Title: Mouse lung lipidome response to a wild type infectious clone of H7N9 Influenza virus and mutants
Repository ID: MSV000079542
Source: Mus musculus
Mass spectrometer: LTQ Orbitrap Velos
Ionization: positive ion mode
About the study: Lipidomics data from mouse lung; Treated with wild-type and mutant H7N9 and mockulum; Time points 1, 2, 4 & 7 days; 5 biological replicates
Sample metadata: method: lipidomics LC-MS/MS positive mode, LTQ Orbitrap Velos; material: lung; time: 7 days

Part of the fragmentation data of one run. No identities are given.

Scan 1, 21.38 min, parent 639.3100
big peaks (> 30 %) | 527.1854, 583.2484
mid-size peaks (10–30 %) | 526.1822, 582.2443, 639.3092
small peaks (≤ 10 %) | 337.0243, 393.0855, 394.0895, 395.0915, 471.1226

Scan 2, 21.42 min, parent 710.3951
big peaks (> 30 %) | 492.2402, 629.5407, 637.3021, 650.3422, 678.1449, 692.4305
mid-size peaks (10–30 %) | 621.6727, 646.6698, 652.4653, 665.4336

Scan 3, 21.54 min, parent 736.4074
big peaks (> 30 %) | 183.9711, 718.9740
mid-size peaks (10–30 %) | 184.9571, 551.5078, 637.3431
small peaks (≤ 10 %) | 595.3567, 638.1936, 691.4491, 717.5586, 719.6842

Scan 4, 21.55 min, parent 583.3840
big peaks (> 30 %) | 219.1740, 527.1852
mid-size peaks (10–30 %) | 394.0894, 395.0913, 526.1826
small peaks (≤ 10 %) | 337.0236, 338.0267, 339.0288, 393.0865, 471.1227

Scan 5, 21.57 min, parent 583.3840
big peaks (> 30 %) | 219.1684, 527.2297
mid-size peaks (10–30 %) | 526.2580

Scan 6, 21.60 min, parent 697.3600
big peaks (> 30 %) | 637.2707
mid-size peaks (10–30 %) | 599.5580, 679.4384
small peaks (≤ 10 %) | 325.2283, 509.2548, 512.3643, 573.6129, 638.4125, 639.4660, 661.4691

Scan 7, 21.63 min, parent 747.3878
big peaks (> 30 %) | 606.7059, 649.7019, 688.8832, 729.5569
mid-size peaks (10–30 %) | 363.4382, 463.3226, 562.6140, 702.5485, 711.5974, 730.6121

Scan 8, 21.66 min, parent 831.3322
big peaks (> 30 %) | 116.9680, 184.0731, 195.0357
small peaks (≤ 10 %) | 185.0779, 208.0006, 215.7863, 283.2639, 333.9761, 525.1656, 577.9120

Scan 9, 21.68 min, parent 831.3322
big peaks (> 30 %) | 194.9475
mid-size peaks (10–30 %) | 646.6108, 813.6252
small peaks (≤ 10 %) | 645.6322, 659.3380, 690.9834, 732.7664, 743.5745, 785.7675, 812.5389

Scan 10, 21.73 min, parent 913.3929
big peaks (> 30 %) | 659.3342, 695.4410, 728.6613, 825.5005, 855.8264, 877.3894, 878.5331, 881.7206, 894.8982, 895.6055

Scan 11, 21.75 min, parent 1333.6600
big peaks (> 30 %) | 697.5132, 788.6346, 1162.6733, 1198.9774, 1213.6179, 1223.4750, 1295.5813, 1296.8290, 1311.7631, 1315.4128

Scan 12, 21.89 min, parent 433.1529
big peaks (> 30 %) | 320.9888, 335.1725, 377.1141
mid-size peaks (10–30 %) | 271.2045, 279.1061, 322.9667, 415.3839
small peaks (≤ 10 %) | 215.1171, 223.1145, 244.9833

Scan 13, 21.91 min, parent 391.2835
big peaks (> 30 %) | 113.0683, 148.9406, 279.0834
mid-size peaks (10–30 %) | 166.9509, 251.0603, 261.0159, 373.3101
small peaks (≤ 10 %) | 346.1642

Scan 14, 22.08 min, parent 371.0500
big peaks (> 30 %) | 259.1127, 328.9634, 355.0290
mid-size peaks (10–30 %) | 128.9976, 146.9758, 194.9860, 241.1692, 295.0282, 310.9267, 353.1163

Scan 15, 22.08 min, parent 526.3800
big peaks (> 30 %) | 184.0731, 185.0767
mid-size peaks (10–30 %) | 186.0775, 470.1204
small peaks (≤ 10 %) | 104.1069, 124.9998, 167.9794, 199.1326, 239.0465, 283.2632

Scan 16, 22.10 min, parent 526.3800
big peaks (> 30 %) | 184.0455, 508.3767
mid-size peaks (10–30 %) | 185.0757, 186.0273, 470.2299, 481.2986, 509.4419
small peaks (≤ 10 %) | 283.2424, 463.3510, 469.2221

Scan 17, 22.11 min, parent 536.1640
big peaks (> 30 %) | 104.1070, 149.0448, 184.0731, 281.0511, 299.0616, 415.0366
mid-size peaks (10–30 %) | 221.0840, 341.0178, 344.9761, 359.0282

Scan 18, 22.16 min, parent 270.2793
big peaks (> 30 %) | 158.1278, 252.1691, 253.2164
small peaks (≤ 10 %) | 210.1190, 234.2435, 235.2545

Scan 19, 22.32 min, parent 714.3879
big peaks (> 30 %) | 369.1824, 557.2049, 613.2677, 669.3304
mid-size peaks (10–30 %) | 313.1194
small peaks (≤ 10 %) | 181.0257, 283.1094, 283.2627

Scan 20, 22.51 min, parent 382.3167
big peaks (> 30 %) | 103.0682, 175.0630, 364.3375
mid-size peaks (10–30 %) | 290.2968, 337.3342
small peaks (≤ 10 %) | 272.2978, 322.3268, 323.2485, 346.3486, 365.3595

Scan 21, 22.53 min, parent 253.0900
big peaks (> 30 %) | 195.0516, 211.0711, 235.1841
mid-size peaks (10–30 %) | 169.0262, 193.1184, 197.0628, 207.2014, 217.2679
small peaks (≤ 10 %) | 151.0829, 236.1333

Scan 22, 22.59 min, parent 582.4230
big peaks (> 30 %) | 524.4175, 526.1939
mid-size peaks (10–30 %) | 519.4645
small peaks (≤ 10 %) | 371.0875, 501.4038, 525.2427, 527.2533, 537.4429, 564.3351

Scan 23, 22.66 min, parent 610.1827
big peaks (> 30 %) | 184.0731, 221.0839, 285.0094, 355.0695
mid-size peaks (10–30 %) | 149.0447, 239.0946, 281.0510, 299.0616, 400.9844
small peaks (≤ 10 %) | 415.0363

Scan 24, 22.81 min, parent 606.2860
big peaks (> 30 %) | 322.0264, 588.3203
mid-size peaks (10–30 %) | 516.3112, 546.4188
small peaks (≤ 10 %) | 265.2356, 268.1756, 364.3523, 548.3635, 589.3894

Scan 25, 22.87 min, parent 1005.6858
big peaks (> 30 %) | 482.4753, 524.4883, 627.5336, 988.7208
mid-size peaks (10–30 %) | 479.6808, 546.4456, 585.7642, 787.7618, 858.9357, 910.6473

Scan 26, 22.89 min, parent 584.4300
big peaks (> 30 %) | 526.3977, 566.3627, 567.5435
mid-size peaks (10–30 %) | 371.2179, 521.5082, 525.3331, 528.3313, 539.4128
small peaks (≤ 10 %) | 283.1940, 397.2921

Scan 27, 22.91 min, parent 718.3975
big peaks (> 30 %) | 184.0832, 524.4708, 533.4559, 577.6522, 700.6492
mid-size peaks (10–30 %) | 525.8431, 655.5186, 658.5680, 659.4020, 682.6738

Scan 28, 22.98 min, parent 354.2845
big peaks (> 30 %) | 103.0588, 175.0870, 337.2477
mid-size peaks (10–30 %) | 336.2965
small peaks (≤ 10 %) | 309.1969

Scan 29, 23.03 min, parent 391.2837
big peaks (> 30 %) | 113.0683, 148.9341, 279.0792
mid-size peaks (10–30 %) | 167.0607, 261.0191, 373.2242
small peaks (≤ 10 %) | 195.0271, 250.9956

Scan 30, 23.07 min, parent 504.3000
big peaks (> 30 %) | 461.2633
mid-size peaks (10–30 %) | 341.3047, 443.2530
small peaks (≤ 10 %) | 120.9661, 195.0026

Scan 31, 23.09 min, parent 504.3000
big peaks (> 30 %) | 443.2501, 461.2501
mid-size peaks (10–30 %) | 486.2718
small peaks (≤ 10 %) | 443.8561, 487.2926

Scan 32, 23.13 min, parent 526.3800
big peaks (> 30 %) | 104.1071, 184.0733, 185.0770
mid-size peaks (10–30 %) | 105.1104, 186.0777, 465.2348, 508.3658, 526.3773
small peaks (≤ 10 %) | 167.9797

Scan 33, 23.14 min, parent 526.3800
big peaks (> 30 %) | 508.4106
mid-size peaks (10–30 %) | 184.0413, 507.4532
small peaks (≤ 10 %) | 185.0337, 186.0286, 465.2811, 506.4302, 509.3673

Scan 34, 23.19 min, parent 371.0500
big peaks (> 30 %) | 195.0358
mid-size peaks (10–30 %) | 116.9680, 329.0072
small peaks (≤ 10 %) | 268.9496, 310.9968, 311.2849, 353.0435, 371.0544

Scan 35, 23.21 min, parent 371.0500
big peaks (> 30 %) | 259.1399, 311.1987, 328.9659, 355.0457
mid-size peaks (10–30 %) | 128.9696, 194.9643, 241.0491, 294.9153, 353.1774
small peaks (≤ 10 %) | 310.2747

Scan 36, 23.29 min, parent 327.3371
big peaks (> 30 %) | 98.9842
mid-size peaks (10–30 %) | 174.9920
small peaks (≤ 10 %) | 233.0357

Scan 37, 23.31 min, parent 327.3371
big peaks (> 30 %) | 250.9213
mid-size peaks (10–30 %) | 267.2864, 309.1346
small peaks (≤ 10 %) | 174.9309, 196.9755, 251.7611, 253.1949, 268.1920, 310.2450

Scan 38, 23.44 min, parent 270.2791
big peaks (> 30 %) | 158.1543, 252.1497, 253.1780
mid-size peaks (10–30 %) | 211.1241
small peaks (≤ 10 %) | 182.1919, 213.2339, 225.2571, 227.0904, 234.2415, 261.2740

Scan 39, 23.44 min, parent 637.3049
big peaks (> 30 %) | 525.1788, 581.2418
mid-size peaks (10–30 %) | 393.0860, 637.3047
small peaks (≤ 10 %) | 184.0730, 337.0232, 469.1165

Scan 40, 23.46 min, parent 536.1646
big peaks (> 30 %) | 149.0447, 281.0509, 299.0615, 415.0363
mid-size peaks (10–30 %) | 167.0552, 221.0839, 223.0633, 341.0177, 344.9759, 359.0283

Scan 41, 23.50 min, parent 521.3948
big peaks (> 30 %) | 503.4582, 504.4375
mid-size peaks (10–30 %) | 184.0526, 339.1935, 460.3192, 461.5061, 463.4196, 476.4670, 478.4374, 502.5679

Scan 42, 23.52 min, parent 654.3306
big peaks (> 30 %) | 637.3491
mid-size peaks (10–30 %) | 573.5328, 591.5085, 636.4371
small peaks (≤ 10 %) | 341.3396, 594.3947, 596.4585, 598.4216, 609.5167, 619.3708

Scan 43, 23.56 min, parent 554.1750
big peaks (> 30 %) | 491.4276, 509.4330, 535.5377, 536.3798, 537.5115
mid-size peaks (10–30 %) | 371.1775, 449.3311, 473.4668, 496.4117, 508.5265

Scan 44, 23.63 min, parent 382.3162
big peaks (> 30 %) | 103.0645, 175.0218, 337.2893, 364.3059
mid-size peaks (10–30 %) | 338.3156
small peaks (≤ 10 %) | 322.3205, 346.3059, 347.3615, 365.2693

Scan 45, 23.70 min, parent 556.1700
big peaks (> 30 %) | 371.2712, 372.3375, 373.2294, 521.2454, 538.4779
mid-size peaks (10–30 %) | 223.1646, 311.2506, 496.2710, 511.4733, 526.9821

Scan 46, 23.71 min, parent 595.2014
big peaks (> 30 %) | 341.0786, 373.0799, 534.9593, 537.2917, 550.6722, 577.4734, 579.1215
mid-size peaks (10–30 %) | 385.3800, 531.0093, 579.9968

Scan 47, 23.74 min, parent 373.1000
big peaks (> 30 %) | 287.0067, 357.0676
mid-size peaks (10–30 %) | 268.9964, 285.0096, 286.0090
small peaks (≤ 10 %) | 149.0443, 267.9984, 283.0476, 301.0592, 341.0402

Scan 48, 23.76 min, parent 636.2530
big peaks (> 30 %) | 371.0590, 591.4042, 618.6143
mid-size peaks (10–30 %) | 184.1305, 353.2733, 519.2735, 524.3869, 617.7418
small peaks (≤ 10 %) | 309.2819, 573.4863

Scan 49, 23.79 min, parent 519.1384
big peaks (> 30 %) | 149.0447, 281.0511, 299.0618, 344.9761
mid-size peaks (10–30 %) | 104.1069, 167.0554, 221.0832, 326.9651, 359.0283, 415.0354

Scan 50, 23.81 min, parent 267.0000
big peaks (> 30 %) | 266.9992
small peaks (≤ 10 %) | 250.9667

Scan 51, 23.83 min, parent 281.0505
big peaks (> 30 %) | 263.2092
mid-size peaks (10–30 %) | 239.1206, 245.3035
small peaks (≤ 10 %) | 141.0365, 193.1600, 207.1402, 221.1497, 223.2534, 235.2740, 264.1512

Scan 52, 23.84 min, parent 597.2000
big peaks (> 30 %) | 219.2091, 339.3812, 367.3086, 372.1173, 455.5430, 539.4773, 541.2313, 552.4724, 579.3708, 580.3914

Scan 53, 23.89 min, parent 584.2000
big peaks (> 30 %) | 371.0728, 372.1072, 373.0815
mid-size peaks (10–30 %) | 521.1617
small peaks (≤ 10 %) | 357.0406

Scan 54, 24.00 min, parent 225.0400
big peaks (> 30 %) | 207.0814, 208.9558
mid-size peaks (10–30 %) | 182.9687
small peaks (≤ 10 %) | 123.1270, 165.0878, 179.1313, 189.1245, 197.1767, 208.0423

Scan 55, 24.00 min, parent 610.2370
big peaks (> 30 %) | 355.0694
mid-size peaks (10–30 %) | 149.0447, 221.0839, 239.0943, 281.0508, 285.0094, 299.0615, 400.9846, 415.0360
small peaks (≤ 10 %) | 418.9954

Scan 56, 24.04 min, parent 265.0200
big peaks (> 30 %) | 247.1665
mid-size peaks (10–30 %) | 149.1421, 248.0922
small peaks (≤ 10 %) | 109.0299, 123.1241, 135.1020, 163.1567, 177.2054, 223.1479, 229.2383

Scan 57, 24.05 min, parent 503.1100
big peaks (> 30 %) | 149.0448, 281.0511, 299.0617, 344.9762, 415.0366
mid-size peaks (10–30 %) | 167.0553, 221.0842, 326.9652, 341.0178, 359.0282

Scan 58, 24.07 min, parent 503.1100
big peaks (> 30 %) | 281.0754, 415.0652
mid-size peaks (10–30 %) | 221.0385, 341.0248
small peaks (≤ 10 %) | 299.1006, 485.4473

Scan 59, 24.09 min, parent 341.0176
big peaks (> 30 %) | 267.2325, 281.2461, 285.2173, 299.2814, 323.1946, 325.0388, 326.0587
mid-size peaks (10–30 %) | 296.2852, 305.3425, 322.2371

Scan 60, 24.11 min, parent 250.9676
big peaks (> 30 %) | 175.0566, 233.0969
mid-size peaks (10–30 %) | 117.0852, 123.1182, 193.1313, 209.1737, 209.9693, 215.1566, 223.1093
small peaks (≤ 10 %) | 206.9808

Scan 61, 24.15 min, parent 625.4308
big peaks (> 30 %) | 219.0929, 339.3336, 440.4036, 567.3834, 607.3384, 608.2220, 625.4285
mid-size peaks (10–30 %) | 565.1351, 579.6012, 580.5908

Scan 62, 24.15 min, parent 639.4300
big peaks (> 30 %) | 100.1122
mid-size peaks (10–30 %) | 101.1154, 583.2469
small peaks (≤ 10 %) | 301.2111, 527.1921

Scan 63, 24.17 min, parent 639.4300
big peaks (> 30 %) | 583.2805, 594.5826, 621.3232
mid-size peaks (10–30 %) | 372.2440, 373.2283, 374.0779, 579.3260, 581.3869, 582.4065, 593.6238

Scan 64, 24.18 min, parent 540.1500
big peaks (> 30 %) | 477.2712, 482.2077, 494.4911, 495.3446, 521.3757, 522.4000, 523.2283
mid-size peaks (10–30 %) | 184.0537, 480.2316, 507.0836

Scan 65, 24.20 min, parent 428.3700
big peaks (> 30 %) | 341.0217, 369.2965
mid-size peaks (10–30 %) | 318.9231
small peaks (≤ 10 %) | 267.2292, 269.2076, 270.1890, 311.3520, 365.2696, 370.3135, 383.2359

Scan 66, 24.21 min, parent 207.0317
big peaks (> 30 %) | 125.0710, 207.0321
small peaks (≤ 10 %) | 164.9297, 178.9655, 191.0008, 192.9812, 196.9751

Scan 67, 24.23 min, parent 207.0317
big peaks (> 30 %) | 125.0609, 147.0484, 151.1025, 165.0822, 189.1635, 192.9785
mid-size peaks (10–30 %) | 123.0932, 149.1314, 165.9354, 179.0972

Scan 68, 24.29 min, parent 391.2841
big peaks (> 30 %) | 113.0614, 148.9442, 279.1185
mid-size peaks (10–30 %) | 166.9277, 261.0148, 373.1640
small peaks (≤ 10 %) | 328.1604, 374.1632

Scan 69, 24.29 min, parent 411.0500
big peaks (> 30 %) | 217.0177

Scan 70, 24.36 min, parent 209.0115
big peaks (> 30 %) | 191.1490, 192.9798
mid-size peaks (10–30 %) | 135.1164, 149.0947, 167.0941, 173.1936, 191.8721
small peaks (≤ 10 %) | 105.0775, 163.1578, 168.0156

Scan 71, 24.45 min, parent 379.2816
big peaks (> 30 %) | 361.3975
mid-size peaks (10–30 %) | 319.2640, 321.3510, 333.2568, 334.2983, 343.3905, 360.6966, 362.3148
small peaks (≤ 10 %) | 249.2915, 338.2491

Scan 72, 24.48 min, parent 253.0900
big peaks (> 30 %) | 194.9469, 211.0619, 235.1418
mid-size peaks (10–30 %) | 59.0674, 193.0797, 197.1764, 217.1859
small peaks (≤ 10 %) | 165.1835, 169.0652, 208.9336

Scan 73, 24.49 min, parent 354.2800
big peaks (> 30 %) | 103.0760, 175.0621, 267.0080, 337.2639
mid-size peaks (10–30 %) | 313.1828, 336.3758
small peaks (≤ 10 %) | 295.2209, 309.1833

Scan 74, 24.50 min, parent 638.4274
big peaks (> 30 %) | 100.1122, 526.1826, 582.2444
mid-size peaks (10–30 %) | 525.1777, 581.2388
small peaks (≤ 10 %) | 184.0736, 337.0245, 354.1896, 393.0856, 394.0894

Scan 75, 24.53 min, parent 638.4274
big peaks (> 30 %) | 582.2637
mid-size peaks (10–30 %) | 581.1726, 593.4817, 620.4729
small peaks (≤ 10 %) | 453.4354, 575.4307, 583.2676, 621.4628

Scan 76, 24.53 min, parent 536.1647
big peaks (> 30 %) | 149.0448, 281.0511, 299.0617, 415.0365
mid-size peaks (10–30 %) | 167.0553, 221.0840, 223.0634, 341.0180, 344.9762, 359.0287

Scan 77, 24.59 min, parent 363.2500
big peaks (> 30 %) | 99.0620, 247.0379
mid-size peaks (10–30 %) | 148.9778, 265.0652, 345.2605
small peaks (≤ 10 %) | 303.0597, 305.1801, 307.1796

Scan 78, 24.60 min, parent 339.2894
big peaks (> 30 %) | 95.0856, 97.1012, 109.1012, 111.1169, 121.1013, 135.1169, 295.0056, 339.2926
mid-size peaks (10–30 %) | 123.1167, 149.1323

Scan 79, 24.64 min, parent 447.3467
big peaks (> 30 %) | 141.0222, 289.0327, 307.0912, 431.0524
mid-size peaks (10–30 %) | 85.1031, 99.1315, 389.2063, 402.2313, 429.2755, 447.3510

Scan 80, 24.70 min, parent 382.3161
big peaks (> 30 %) | 103.0754
mid-size peaks (10–30 %) | 382.3119
small peaks (≤ 10 %) | 119.0698, 322.2151, 333.6877

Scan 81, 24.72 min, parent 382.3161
big peaks (> 30 %) | 103.0893, 175.0302, 337.3166, 364.2431
mid-size peaks (10–30 %) | 322.2639, 341.1962, 365.4233
small peaks (≤ 10 %) | 324.2775, 325.1609, 346.3714

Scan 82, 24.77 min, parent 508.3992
big peaks (> 30 %) | 104.1071, 184.0732
mid-size peaks (10–30 %) | 149.0233, 240.0994
small peaks (≤ 10 %) | 100.1123, 124.9999, 181.0255, 367.3197, 448.2903

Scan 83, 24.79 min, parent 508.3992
big peaks (> 30 %) | 307.1375, 445.2759, 463.2993
mid-size peaks (10–30 %) | 490.3373
small peaks (≤ 10 %) | 289.0287

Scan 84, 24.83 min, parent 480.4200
big peaks (> 30 %) | 379.3684, 480.4157
mid-size peaks (10–30 %) | 336.3260
small peaks (≤ 10 %) | 100.1121, 116.0706, 173.1283, 322.3101, 391.3685, 448.3896

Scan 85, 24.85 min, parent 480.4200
big peaks (> 30 %) | 379.3391
mid-size peaks (10–30 %) | 435.3177, 462.2973
small peaks (≤ 10 %) | 173.0876, 322.3102, 334.2669, 336.3308, 380.2829, 391.4024, 448.4599

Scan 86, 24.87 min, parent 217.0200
big peaks (> 30 %) | 155.0655, 157.0617, 173.0633, 175.9722, 199.0797
small peaks (≤ 10 %) | 129.1579, 147.1563, 161.2113, 175.0575, 200.1281

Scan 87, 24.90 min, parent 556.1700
big peaks (> 30 %) | 475.3581, 493.4633, 510.6819, 511.4389, 538.3716, 539.3662
mid-size peaks (10–30 %) | 447.4183, 492.5686, 498.2548, 537.3937

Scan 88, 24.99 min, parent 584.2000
big peaks (> 30 %) | 371.0951, 373.0689
mid-size peaks (10–30 %) | 372.0685, 521.3240
small peaks (≤ 10 %) | 223.0758, 357.0903, 520.6127, 539.2767, 566.4425, 567.5869

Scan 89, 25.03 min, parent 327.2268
big peaks (> 30 %) | 250.9795
mid-size peaks (10–30 %) | 309.1937
small peaks (≤ 10 %) | 175.0109, 253.3116, 267.2626, 281.2054, 282.2976, 285.1203, 295.3325, 310.2029

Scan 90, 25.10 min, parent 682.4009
big peaks (> 30 %) | 581.2803, 637.3409
mid-size peaks (10–30 %) | 353.1872
small peaks (≤ 10 %) | 525.2173

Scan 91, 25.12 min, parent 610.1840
big peaks (> 30 %) | 355.0694
mid-size peaks (10–30 %) | 149.0446, 221.0839, 239.0945, 281.0509, 285.0094, 299.0614, 400.9840
small peaks (≤ 10 %) | 415.0363, 418.9949

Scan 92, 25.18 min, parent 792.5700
big peaks (> 30 %) | 184.0732, 607.5569
mid-size peaks (10–30 %) | 465.2361, 509.2022
small peaks (≤ 10 %) | 264.0665, 268.2406, 392.7585, 606.5671, 715.4545, 785.5849

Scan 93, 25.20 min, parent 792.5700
big peaks (> 30 %) | 607.5964
mid-size peaks (10–30 %) | 605.6095, 606.5798
small peaks (≤ 10 %) | 608.3896, 651.5398, 774.4348, 775.3981

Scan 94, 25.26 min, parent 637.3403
big peaks (> 30 %) | 353.1875, 581.2847, 637.3420
mid-size peaks (10–30 %) | 165.0310, 297.1250, 525.2227, 581.2014
small peaks (≤ 10 %) | 241.0622, 393.0861, 525.1559

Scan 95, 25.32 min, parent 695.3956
big peaks (> 30 %) | 637.3988
mid-size peaks (10–30 %) | 677.3519
small peaks (≤ 10 %) | 413.2358, 510.4911, 552.7008, 597.5649, 638.2963

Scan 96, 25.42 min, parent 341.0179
big peaks (> 30 %) | 324.9868, 341.0181
small peaks (≤ 10 %) | 172.9906, 187.0059, 297.0013

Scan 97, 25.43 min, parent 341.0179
big peaks (> 30 %) | 281.1627, 299.1439, 323.2720, 324.8940, 325.9168
mid-size peaks (10–30 %) | 172.9325, 187.0215, 200.9769, 243.0875, 285.1929

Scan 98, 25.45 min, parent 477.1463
big peaks (> 30 %) | 459.3078
mid-size peaks (10–30 %) | 283.1347, 347.2836, 377.2748, 389.2910, 417.2470, 421.2315, 432.1377, 458.4933, 460.1970

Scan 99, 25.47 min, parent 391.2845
big peaks (> 30 %) | 113.0843, 148.9512, 279.1110
mid-size peaks (10–30 %) | 166.9775, 260.9934, 373.1845
small peaks (≤ 10 %) | 335.1462, 346.2943, 391.2848

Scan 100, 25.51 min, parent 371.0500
big peaks (> 30 %) | 195.0358
mid-size peaks (10–30 %) | 116.9680, 310.9966, 329.0072
small peaks (≤ 10 %) | 268.9496, 285.0095, 353.0435, 355.0696, 371.0543
